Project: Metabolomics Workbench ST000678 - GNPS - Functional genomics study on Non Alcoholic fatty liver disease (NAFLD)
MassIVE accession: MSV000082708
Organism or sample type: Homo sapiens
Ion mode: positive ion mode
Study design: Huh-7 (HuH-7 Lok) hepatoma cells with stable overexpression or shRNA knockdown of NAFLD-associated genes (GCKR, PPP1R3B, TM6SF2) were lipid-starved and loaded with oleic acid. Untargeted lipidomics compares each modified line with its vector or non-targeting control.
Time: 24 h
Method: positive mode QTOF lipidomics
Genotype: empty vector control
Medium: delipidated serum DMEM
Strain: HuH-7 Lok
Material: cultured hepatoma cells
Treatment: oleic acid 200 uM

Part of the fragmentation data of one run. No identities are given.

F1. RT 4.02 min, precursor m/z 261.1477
#Ion m/z	Relative
98.979	1.00
158.997	0.48
159.033	0.39
140.002	0.20
149.018	0.19
141.011	0.14
145.064	0.09
99.977	0.08
65.041	0.03

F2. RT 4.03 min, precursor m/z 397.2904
#Ion m/z	Relative
397.294	1.00
285.171	0.15
173.040	0.15
155.030	0.11
379.368	0.02
107.086	0.01

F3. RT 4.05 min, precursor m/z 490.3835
#Ion m/z	Relative
490.389	1.00
100.112	0.55
318.109	0.09
317.110	0.08
83.087	0.04
488.823	0.04
391.298	0.03
149.022	0.03
488.851	0.03
204.980	0.03
378.133	0.03
377.126	0.03
336.120	0.02
160.988	0.01
391.279	0.01
169.092	0.01
55.057	0.01
99.092	0.01

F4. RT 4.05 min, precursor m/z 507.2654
#Ion m/z	Relative
117.101	1.00
317.112	0.68
489.247	0.64
489.295	0.64
238.981	0.59
116.141	0.57
282.981	0.24
149.023	0.23
303.125	0.17
220.981	0.14
178.967	0.13
413.280	0.10
395.117	0.10
264.964	0.08

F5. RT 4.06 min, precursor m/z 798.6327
#Ion m/z	Relative
391.285	1.00
149.023	0.20
279.160	0.15
167.034	0.10
261.149	0.07
408.312	0.06
113.133	0.03
390.042	0.01
71.087	0.01

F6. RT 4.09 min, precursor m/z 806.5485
#Ion m/z	Relative
806.553	1.00
414.269	0.80
415.272	0.79
416.276	0.35
413.267	0.35
302.144	0.01
303.148	0.01
301.140	0.01
184.071	0.01

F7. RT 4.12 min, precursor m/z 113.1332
#Ion m/z	Relative
95.055	1.00
69.046	0.71
67.057	0.65
71.940	0.53
71.944	0.43
96.078	0.34
80.053	0.31
85.080	0.16
69.031	0.09

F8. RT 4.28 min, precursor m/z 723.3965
#Ion m/z	Relative
723.406	1.00
184.073	0.74
270.244	0.22
582.515	0.16
705.519	0.16
497.347	0.15
185.076	0.12
479.341	0.07
59.063	0.06
469.304	0.06
721.231	0.05
706.493	0.04
705.540	0.03

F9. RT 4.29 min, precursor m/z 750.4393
#Ion m/z	Relative
750.446	1.00
732.540	0.14
184.073	0.08
413.265	0.07
567.430	0.02
185.075	0.02
732.616	0.01
219.173	0.01
532.284	0.01
186.078	0.01
748.129	0.01
691.446	0.01
691.415	0.01

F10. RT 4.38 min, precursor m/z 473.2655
#Ion m/z	Relative
473.266	1.00
413.265	0.31
59.062	0.11
414.278	0.09
414.258	0.03
88.112	0.03
415.267	0.03
413.301	0.02
413.018	0.02
301.138	0.02
456.351	0.02
438.406	0.01
329.228	0.01
456.182	0.01
69.068	0.01
368.903	0.01
353.151	0.01
305.137	0.01

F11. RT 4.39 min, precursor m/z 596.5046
#Ion m/z	Relative
596.509	1.00
579.483	0.25
133.087	0.03
177.121	0.02
89.058	0.02
561.436	0.02
327.193	0.02
579.447	0.02
536.247	0.01
579.413	0.01
536.265	0.01
561.472	0.01
120.093	0.01
578.496	0.01
543.492	0.01
285.164	0.01
536.355	0.01
59.062	0.01

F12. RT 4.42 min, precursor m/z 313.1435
#Ion m/z	Relative
149.023	1.00
91.055	0.61
313.145	0.60
205.088	0.35
239.073	0.08
296.197	0.04
296.148	0.02
121.027	0.02
183.115	0.02
255.140	0.02
170.122	0.02
296.220	0.02
102.094	0.02
254.908	0.01
57.072	0.01
208.977	0.01
195.106	0.01
281.246	0.01

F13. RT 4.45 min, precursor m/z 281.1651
#Ion m/z	Relative
151.028	1.00
150.026	0.82
149.022	0.57
281.164	0.29
207.091	0.22
206.088	0.12
205.084	0.05
122.033	0.04
123.035	0.03
121.026	0.02
239.148	0.02
198.126	0.01

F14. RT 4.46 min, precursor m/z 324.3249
#Ion m/z	Relative
324.326	1.00
149.024	0.16
279.161	0.15
205.085	0.09
86.098	0.02
282.190	0.01
306.208	0.01
223.111	0.01
84.080	0.01
282.144	0.01
156.144	0.01
289.165	0.01
97.064	0.01
142.122	0.01
57.074	0.01
223.145	0.01

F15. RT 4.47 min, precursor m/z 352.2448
#Ion m/z	Relative
74.098	1.00
352.248	0.75
270.281	0.19
335.274	0.10
270.263	0.06
334.218	0.05
335.243	0.04
279.095	0.04
267.166	0.04
195.122	0.03
335.151	0.03
177.117	0.03
310.185	0.03
269.118	0.03
251.162	0.03
123.079	0.03
289.912	0.02
139.046	0.01

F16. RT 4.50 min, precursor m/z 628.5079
#Ion m/z	Relative
628.512	1.00
485.342	0.20
371.106	0.12
350.344	0.09
611.438	0.07
223.063	0.06
359.214	0.05
611.480	0.05
611.505	0.04
485.367	0.04
355.078	0.03
350.325	0.03
341.017	0.03
238.158	0.03
121.069	0.02
209.119	0.02
291.229	0.02
611.399	0.02

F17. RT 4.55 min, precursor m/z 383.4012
#Ion m/z	Relative
301.142	1.00
383.397	0.33
323.234	0.07
81.071	0.04
338.353	0.03
247.242	0.03
365.319	0.03
338.341	0.03
95.086	0.03
175.110	0.02
137.131	0.02
135.120	0.02
59.062	0.02
198.955	0.02

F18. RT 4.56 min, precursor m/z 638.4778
#Ion m/z	Relative
621.312	1.00
301.140	0.19
638.479	0.05
603.533	0.04
377.098	0.02
360.320	0.02
321.028	0.02
582.096	0.01
377.082	0.01
339.291	0.01
582.135	0.01
582.249	0.01

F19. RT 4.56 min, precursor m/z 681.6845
#Ion m/z	Relative
344.352	1.00
621.315	0.88
681.691	0.32
664.468	0.22
184.075	0.17
59.064	0.09
496.269	0.08
621.276	0.03

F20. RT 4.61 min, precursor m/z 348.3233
#Ion m/z	Relative
348.326	1.00
331.282	0.32
331.005	0.20
313.276	0.17
239.234	0.11
313.189	0.05
193.151	0.05
98.984	0.05
113.059	0.03
86.093	0.03
313.260	0.03
69.048	0.03
253.000	0.02
71.086	0.02
147.120	0.02
69.041	0.01

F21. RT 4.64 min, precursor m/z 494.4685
#Ion m/z	Relative
494.468	1.00
59.064	0.10
476.225	0.09
293.190	0.08
184.074	0.08
103.131	0.08
477.405	0.07
102.128	0.07
391.277	0.05
325.223	0.04
476.247	0.04
407.335	0.02

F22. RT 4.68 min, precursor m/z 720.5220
#Ion m/z	Relative
720.517	1.00
184.073	0.18
100.112	0.06
621.307	0.06
718.217	0.01
442.307	0.01
621.348	0.01
185.080	0.01
662.539	0.01
99.090	0.01
660.256	0.01

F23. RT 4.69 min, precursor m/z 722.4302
#Ion m/z	Relative
722.430	1.00
621.310	0.44
102.129	0.24
509.185	0.03
565.248	0.03
184.073	0.01
101.107	0.01
433.150	0.01
335.176	0.01
453.120	0.01
720.131	0.01
60.083	0.01

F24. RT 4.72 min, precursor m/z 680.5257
#Ion m/z	Relative
621.311	1.00
59.063	0.37
509.185	0.22
680.527	0.18
565.248	0.18
184.072	0.13
622.316	0.07
453.122	0.05
335.177	0.05
60.065	0.04
678.195	0.04
279.113	0.03
223.052	0.03
271.205	0.02
566.255	0.02
60.083	0.02

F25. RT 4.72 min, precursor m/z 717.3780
#Ion m/z	Relative
717.381	1.00
97.075	0.27
184.076	0.06
621.323	0.06
576.503	0.04
700.366	0.02
659.243	0.02
279.120	0.02
185.069	0.01
565.307	0.01
186.077	0.01
699.514	0.01
591.499	0.01
96.921	0.01

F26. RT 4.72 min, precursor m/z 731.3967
#Ion m/z	Relative
731.394	1.00
111.092	0.39
184.071	0.13
713.512	0.05
572.474	0.03
185.080	0.03
643.293	0.03
713.479	0.03
339.283	0.03
590.482	0.02
590.501	0.02
645.315	0.02
572.503	0.01
643.320	0.01
621.320	0.01
70.066	0.01
111.135	0.01
186.086	0.01

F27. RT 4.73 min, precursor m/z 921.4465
#Ion m/z	Relative
643.294	1.00
921.444	0.66
301.142	0.16

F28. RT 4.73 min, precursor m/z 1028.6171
#Ion m/z	Relative
621.311	1.00
638.336	0.46
1028.607	0.20
565.246	0.07
509.188	0.03
391.285	0.03
335.178	0.01

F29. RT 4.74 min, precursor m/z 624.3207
#Ion m/z	Relative
624.321	1.00
512.196	0.16
568.260	0.14
511.189	0.10
567.255	0.05
455.129	0.04
456.134	0.04
510.190	0.03
280.120	0.02
224.058	0.02
336.185	0.02
337.181	0.02
281.121	0.02
338.187	0.01
225.058	0.01
273.216	0.01
223.051	0.01
272.209	0.01

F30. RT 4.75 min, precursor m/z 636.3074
#Ion m/z	Relative
619.292	1.00
495.447	0.97
621.327	0.69
184.069	0.46
621.300	0.15
